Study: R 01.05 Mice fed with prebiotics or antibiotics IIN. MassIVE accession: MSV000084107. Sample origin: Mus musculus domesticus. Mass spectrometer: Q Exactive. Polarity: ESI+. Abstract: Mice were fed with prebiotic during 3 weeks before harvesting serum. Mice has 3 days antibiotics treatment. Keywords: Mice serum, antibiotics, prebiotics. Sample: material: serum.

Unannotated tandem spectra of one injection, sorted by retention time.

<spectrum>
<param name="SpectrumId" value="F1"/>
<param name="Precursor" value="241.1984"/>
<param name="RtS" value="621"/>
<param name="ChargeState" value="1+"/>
<mz_array>57.0709 69.0706 75.0269 93.0373 115.0577 116.0530 200.2015 241.1981</mz_array>
<intensity_array>3 3 41 100 4 21 5 23</intensity_array>
</spectrum>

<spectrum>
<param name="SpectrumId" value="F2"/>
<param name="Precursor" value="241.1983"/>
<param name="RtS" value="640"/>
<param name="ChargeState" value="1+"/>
<mz_array>55.0550 57.0706 62.9905 75.0269 93.0374 115.0579 116.0530 200.2013 213.1648 241.1982</mz_array>
<intensity_array>4 5 4 42 100 8 24 18 4 28</intensity_array>
</spectrum>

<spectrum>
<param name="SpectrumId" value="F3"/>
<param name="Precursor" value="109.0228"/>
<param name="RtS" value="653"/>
<mz_array>55.9354 67.0552 68.0504 70.9425 71.9410 72.9380 81.0705 87.0050 90.9482 96.0099</mz_array>
<intensity_array>35 77 66 36 37 100 74 46 42 41</intensity_array>
</spectrum>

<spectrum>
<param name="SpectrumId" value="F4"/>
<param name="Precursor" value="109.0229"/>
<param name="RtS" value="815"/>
<mz_array>68.0503 72.9380 87.0047</mz_array>
<intensity_array>88 100 51</intensity_array>
</spectrum>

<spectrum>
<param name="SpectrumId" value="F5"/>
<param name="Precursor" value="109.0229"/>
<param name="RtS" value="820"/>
<mz_array>68.0504 72.9382 90.9481</mz_array>
<intensity_array>100 69 40</intensity_array>
</spectrum>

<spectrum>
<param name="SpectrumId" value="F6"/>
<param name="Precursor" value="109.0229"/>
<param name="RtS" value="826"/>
<mz_array>52.2196 55.6123 58.8704 59.7417 61.7293 68.0502 68.7320 70.5114 72.7494 72.9378</mz_array>
<intensity_array>42 41 41 46 42 69 62 42 42 100</intensity_array>
</spectrum>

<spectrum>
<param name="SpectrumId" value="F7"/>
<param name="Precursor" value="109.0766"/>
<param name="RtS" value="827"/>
<mz_array>68.0502 72.9379 87.0047 99.0207 109.0766</mz_array>
<intensity_array>3 4 3 2 100</intensity_array>
</spectrum>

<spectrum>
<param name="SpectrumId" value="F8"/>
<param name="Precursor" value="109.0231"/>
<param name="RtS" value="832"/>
<mz_array>61.0861 68.0505 72.9381 79.0129 90.9487</mz_array>
<intensity_array>29 100 49 38 39</intensity_array>
</spectrum>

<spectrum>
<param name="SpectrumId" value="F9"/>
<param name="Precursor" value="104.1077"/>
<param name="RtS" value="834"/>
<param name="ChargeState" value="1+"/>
<mz_array>58.0661 60.0818 64.0167 104.1077</mz_array>
<intensity_array>11 32 3 100</intensity_array>
</spectrum>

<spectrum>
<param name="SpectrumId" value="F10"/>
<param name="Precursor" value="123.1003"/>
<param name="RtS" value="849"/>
<mz_array>54.8984 81.8876 82.0534 83.0613 123.1005</mz_array>
<intensity_array>1 1 11 4 100</intensity_array>
</spectrum>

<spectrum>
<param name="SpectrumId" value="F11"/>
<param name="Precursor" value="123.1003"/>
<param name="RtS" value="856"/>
<mz_array>58.0102 83.0614 123.1006</mz_array>
<intensity_array>1 3 100</intensity_array>
</spectrum>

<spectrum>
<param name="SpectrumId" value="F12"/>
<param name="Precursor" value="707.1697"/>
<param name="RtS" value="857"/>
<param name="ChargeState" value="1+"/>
<mz_array>86.0973 91.0581 125.0007 184.0739 206.8640 496.8516 707.1697</mz_array>
<intensity_array>9 7 5 14 4 4 100</intensity_array>
</spectrum>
